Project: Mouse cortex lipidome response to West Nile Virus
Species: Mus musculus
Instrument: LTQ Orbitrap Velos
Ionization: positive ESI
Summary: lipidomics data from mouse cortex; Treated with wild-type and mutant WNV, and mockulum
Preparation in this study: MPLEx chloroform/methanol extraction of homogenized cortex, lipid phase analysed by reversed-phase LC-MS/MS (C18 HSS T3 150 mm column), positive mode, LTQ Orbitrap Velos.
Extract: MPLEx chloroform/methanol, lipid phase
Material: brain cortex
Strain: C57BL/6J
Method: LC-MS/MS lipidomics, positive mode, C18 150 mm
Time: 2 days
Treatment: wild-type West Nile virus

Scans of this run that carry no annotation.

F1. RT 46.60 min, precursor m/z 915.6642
strong (>30%): 469.356
medium (5-30%): 287.048 627.648 634.250 753.820 770.632 828.651 830.591 897.575 915.654
weak (<5%): 590.219 609.626 633.195 673.591 731.567 827.482 829.555

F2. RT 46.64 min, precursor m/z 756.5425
strong (>30%): 183.949 184.946 697.530 698.535
medium (5-30%): 309.252 314.352 469.347 483.454 616.461 699.572 700.609 738.685 739.856
weak (<5%): 301.096 485.182 575.137 623.171 696.522

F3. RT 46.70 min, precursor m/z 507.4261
strong (>30%): 462.327
medium (5-30%): 461.310 489.499
weak (<5%): 253.098

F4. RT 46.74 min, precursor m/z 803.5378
strong (>30%): 183.955 418.324 419.340 760.687 785.598
medium (5-30%): 185.032 385.353 386.322 393.393 427.417 527.376 542.567 620.498 649.472 705.473 742.191 775.954 786.522

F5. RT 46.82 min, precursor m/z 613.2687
strong (>30%): 239.173 596.160
medium (5-30%): 340.000
weak (<5%): 594.607

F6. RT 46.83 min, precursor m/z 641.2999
strong (>30%): 301.235 341.389 623.378
medium (5-30%): 203.073 220.179 257.190 283.276 357.423 359.341 393.288 395.275 543.352 582.391

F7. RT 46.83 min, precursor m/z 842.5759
strong (>30%): 184.073 198.974 339.289
medium (5-30%): 199.976 216.985 625.518
weak (<5%): 95.086 109.101 124.938 132.157 509.204 510.215 514.233 565.936 611.179

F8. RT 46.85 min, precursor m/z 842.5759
strong (>30%): 198.913 625.589 783.472
medium (5-30%): 184.005 199.899 458.347 537.255 559.293 586.343 657.593 659.583 666.566 688.744 701.474 744.560 768.505 798.344 824.655

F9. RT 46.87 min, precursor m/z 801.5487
strong (>30%): 451.334 463.681 488.216 509.590 519.373 545.204 685.333 687.604 714.450 716.421 742.515 784.516
medium (5-30%): 321.322 533.495 709.126

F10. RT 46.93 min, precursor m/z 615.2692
strong (>30%): 598.163
medium (5-30%): 239.232 240.242 339.938 342.005 570.318
weak (<5%): 341.037

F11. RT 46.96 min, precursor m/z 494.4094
strong (>30%): 339.310 439.204 449.320 476.368
medium (5-30%): 227.955 236.118 383.303 422.196 480.321 483.229

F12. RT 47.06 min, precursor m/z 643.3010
strong (>30%): 598.618 625.960
medium (5-30%): 161.065 177.140 239.071 248.084 361.302 494.261 498.237 506.487 541.482 553.474 581.759 582.932 609.453 624.942 633.773

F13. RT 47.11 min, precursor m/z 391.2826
strong (>30%): 137.107 261.079 294.259 373.416 374.443
medium (5-30%): 149.067 167.048 177.160 185.148 195.177 197.104 212.205 285.200 289.157 291.189 327.312 355.258 375.362

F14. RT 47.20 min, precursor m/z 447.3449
strong (>30%): 141.044 289.070
medium (5-30%): 85.082 148.991 307.177

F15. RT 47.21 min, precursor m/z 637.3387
strong (>30%): 375.091 431.157
medium (5-30%): 367.171 581.342
weak (<5%): 337.182 353.248 385.271 417.173

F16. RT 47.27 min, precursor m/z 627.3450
strong (>30%): 339.245 340.348 341.306 342.305
medium (5-30%): 204.166 241.166 247.110 260.121 269.230 270.258 271.280 343.242 345.187 462.324 547.579 553.646 555.344 601.716

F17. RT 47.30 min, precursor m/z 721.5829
strong (>30%): 183.972
medium (5-30%): 185.053 311.317 329.184 362.363 364.273 381.259 409.375 623.622 624.633 642.632 704.497 705.660
weak (<5%): 223.157 371.207 438.420 463.690 552.357

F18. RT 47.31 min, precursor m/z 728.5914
strong (>30%): 264.268 265.271 266.274 548.530
medium (5-30%): 184.073 252.268 253.271 254.274 282.278 283.281 301.294 536.530 546.524 547.526 550.545 566.541
weak (<5%): 300.290 565.538

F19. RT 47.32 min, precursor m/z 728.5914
strong (>30%): 547.578 548.580 566.577
medium (5-30%): 546.554 549.587 550.637 564.597 565.583
weak (<5%): 264.284 265.263 536.577

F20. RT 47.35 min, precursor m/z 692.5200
strong (>30%): 184.025
medium (5-30%): 255.268 468.380 508.453 547.629 674.773
weak (<5%): 185.006 336.265 406.496 482.316 602.433 618.806 649.304 675.783

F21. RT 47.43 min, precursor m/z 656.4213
strong (>30%): 499.238 555.302
medium (5-30%): 443.177 611.364

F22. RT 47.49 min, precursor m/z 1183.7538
strong (>30%): 353.116 500.225 828.949 855.461 878.609 900.308 919.404 1053.543 1123.473 1139.438 1164.898 1165.691
medium (5-30%): 532.209 601.787 704.728 799.803 874.700 995.811

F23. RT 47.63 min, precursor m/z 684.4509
strong (>30%): 149.045 221.084 341.017 355.068 359.028 499.239 555.302
medium (5-30%): 202.216 205.055 225.042 239.095 281.051 285.009 299.063 390.832 429.087 608.247 611.366

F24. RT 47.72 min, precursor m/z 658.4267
strong (>30%): 500.242 501.245 557.307
medium (5-30%): 499.239 556.305 613.370
weak (<5%): 444.181 445.185

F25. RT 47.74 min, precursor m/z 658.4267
strong (>30%): 613.060 641.187
medium (5-30%): 281.028 343.196 375.155 467.418 474.504 483.295 509.458 552.256 598.141 602.251 621.719 631.844 641.801
weak (<5%): 374.310

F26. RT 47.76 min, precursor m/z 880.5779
strong (>30%): 184.001 552.308
medium (5-30%): 373.296 487.232 553.378 695.654 735.599 793.609 837.660
weak (<5%): 530.406 568.402 838.673

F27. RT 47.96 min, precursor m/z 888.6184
strong (>30%): 286.911 703.609
medium (5-30%): 625.760 628.689 701.689 702.810 705.423 790.663 801.443 802.752 803.688 807.692 829.474 830.784 870.797
weak (<5%): 608.598 631.383 730.913

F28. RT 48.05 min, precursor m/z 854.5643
strong (>30%): 183.971 795.477
medium (5-30%): 287.039 671.529 767.516 794.686

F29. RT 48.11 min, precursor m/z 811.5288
strong (>30%): 627.663 671.682 714.501 725.484 769.564
medium (5-30%): 184.079 593.717 643.742 659.338 672.643 689.597 715.712 735.741 752.620 753.365 754.382 780.895 794.754

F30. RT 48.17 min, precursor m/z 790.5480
strong (>30%): 184.073 264.268
medium (5-30%): 109.102 185.077 186.079 252.267 292.301 294.309 341.306 365.238 370.274 383.170 649.510 772.533 790.541
weak (<5%): 183.119 197.815 477.683

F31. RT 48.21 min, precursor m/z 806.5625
strong (>30%): 607.568 806.561
medium (5-30%): 184.036 185.063 533.729 552.336 573.504 621.558 665.788 705.457 788.646
weak (<5%): 253.292 444.472 478.153 503.658 589.506 644.958 694.654

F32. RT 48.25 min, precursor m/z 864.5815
strong (>30%): 184.043 784.615 864.572
medium (5-30%): 257.999 385.265 395.428 480.388 526.532 539.453 554.419 607.650 624.555 664.620 681.282 713.756 766.760 801.739 846.674

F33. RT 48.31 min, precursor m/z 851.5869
strong (>30%): 102.055
medium (5-30%): 184.073 279.268
weak (<5%): 95.086 121.101 732.571

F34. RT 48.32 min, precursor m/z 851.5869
strong (>30%): 607.519 806.552
medium (5-30%): 324.272 385.282 496.308 566.256
weak (<5%): 732.690 833.685

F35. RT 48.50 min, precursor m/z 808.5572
strong (>30%): 184.171 415.438 440.417 790.646
medium (5-30%): 187.049 342.028 482.373 636.714 656.120 671.477 750.876

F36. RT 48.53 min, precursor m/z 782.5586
strong (>30%): 184.035
medium (5-30%): 185.070 186.039 641.488
weak (<5%): 391.364 496.437 723.700 764.742 767.698

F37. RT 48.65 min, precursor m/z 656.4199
strong (>30%): 499.238 555.301
medium (5-30%): 611.363
weak (<5%): 443.176

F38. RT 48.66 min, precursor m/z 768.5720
strong (>30%): 551.502
medium (5-30%): 184.073 239.236 313.273
weak (<5%): 95.085 109.101

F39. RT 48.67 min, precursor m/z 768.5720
strong (>30%): 551.629
medium (5-30%): 184.128 199.113 307.248 332.122 484.364 496.373 512.375 627.463 670.493 750.790 752.913
weak (<5%): 341.213 486.363

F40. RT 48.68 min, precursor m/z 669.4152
strong (>30%): 606.528 611.401 624.395
medium (5-30%): 294.967 312.202 412.714 564.536 571.532 595.534 604.581 605.446 609.515 613.290 623.573 633.596 635.635 651.649 652.838

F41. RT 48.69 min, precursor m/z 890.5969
strong (>30%): 258.078 633.582 691.591 705.606 789.499
medium (5-30%): 350.271 553.451 627.506 651.850 652.763 653.680 690.913 704.708 771.683 832.679 845.610 872.752 873.622

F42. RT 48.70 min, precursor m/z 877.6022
strong (>30%): 350.274 633.575 832.531 859.777
medium (5-30%): 385.277 522.547 566.440 603.258 605.249 650.715 652.592 659.673 726.726 779.648 793.630 818.469 841.968 860.403

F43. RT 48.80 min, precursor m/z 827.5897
strong (>30%): 184.073
medium (5-30%): 102.055 185.076

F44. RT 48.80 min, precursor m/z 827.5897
strong (>30%): 583.635 809.628
medium (5-30%): 184.116 361.372 432.370 524.585 525.473 542.434 672.715 703.634 769.377
weak (<5%): 324.243 471.667 620.707 674.496 687.529 690.616 782.122

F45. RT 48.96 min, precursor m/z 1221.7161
strong (>30%): 499.350 611.456
medium (5-30%): 555.132 576.196 612.273 965.819
weak (<5%): 443.357 597.368 652.700 691.609 1160.987

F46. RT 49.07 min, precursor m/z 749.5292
strong (>30%): 184.073 311.236
medium (5-30%): 95.085 293.226 313.283 341.304 367.266 499.212 577.522 578.501
weak (<5%): 110.853 150.910 321.387 470.726 514.332 565.981 642.061 737.798

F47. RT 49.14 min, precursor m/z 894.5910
strong (>30%): 651.534 757.428
medium (5-30%): 105.070 131.087 143.823 184.073 297.800 299.959 300.718 341.305 361.875 417.135 469.804 636.223 644.750 780.108 783.778 884.829

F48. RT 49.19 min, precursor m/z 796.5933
strong (>30%): 579.482
medium (5-30%): 183.989 513.619 558.441 577.595 578.553 625.587 655.483 698.774 778.126
weak (<5%): 264.265 277.341 477.522 638.434

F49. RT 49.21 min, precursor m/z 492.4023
strong (>30%): 127.012 181.059 209.054 222.085 284.294
medium (5-30%): 125.015 149.023 179.062 180.065 282.279 285.297 286.297 474.330
weak (<5%): 114.880 169.107 223.911 264.268 283.284

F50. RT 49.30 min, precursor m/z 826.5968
strong (>30%): 184.096 808.688
medium (5-30%): 588.555 686.833 728.934 809.654
weak (<5%): 524.390 657.639

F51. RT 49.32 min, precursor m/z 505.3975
strong (>30%): 330.965 407.150 447.234
medium (5-30%): 147.086 381.336 490.401

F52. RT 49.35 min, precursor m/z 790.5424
strong (>30%): 610.682 649.624 653.587 692.593
medium (5-30%): 264.287 369.337 449.547 450.383 506.331 523.419 524.387 525.431 612.705 628.733 650.475 651.584 652.674 772.556

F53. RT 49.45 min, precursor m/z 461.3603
strong (>30%): 461.357
medium (5-30%): 194.031 249.245 267.281 433.461 443.195
weak (<5%): 124.143 163.022 194.968 288.129 289.079 303.025

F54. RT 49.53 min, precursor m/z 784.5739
strong (>30%): 184.107
medium (5-30%): 184.975 207.864 341.370 400.166 422.190 423.408 522.455 583.660 599.502 643.460 647.579 687.578 723.562 728.771 766.728
weak (<5%): 363.089 740.628

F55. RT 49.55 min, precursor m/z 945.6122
strong (>30%): 760.601
medium (5-30%): 346.111 495.520 561.511 624.661 651.712 759.635 804.591 805.601 858.525 908.781 926.703 928.060
weak (<5%): 477.344 568.750 761.652 847.755 912.946

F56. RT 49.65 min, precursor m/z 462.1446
strong (>30%): 342.017 360.028
medium (5-30%): 149.044 150.043 167.054 197.021 341.015 359.027 430.087
weak (<5%): 95.085 150.821 203.208 262.326 440.518

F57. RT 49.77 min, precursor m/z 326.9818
strong (>30%): 326.984
weak (<5%): 310.963 311.959

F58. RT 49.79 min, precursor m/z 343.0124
strong (>30%): 327.047
medium (5-30%): 326.009 328.058

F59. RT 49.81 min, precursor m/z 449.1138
strong (>30%): 149.044 151.041 345.012 361.025 362.025 363.023
medium (5-30%): 137.891 150.043 167.056 169.052 227.040 324.971 328.976 341.004 342.007 343.014 344.018 429.084

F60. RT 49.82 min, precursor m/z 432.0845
strong (>30%): 149.045 344.015 361.025 362.026
medium (5-30%): 98.984 150.043 151.041 167.055 327.985 342.018 343.015 360.028 432.086
weak (<5%): 168.054 345.993
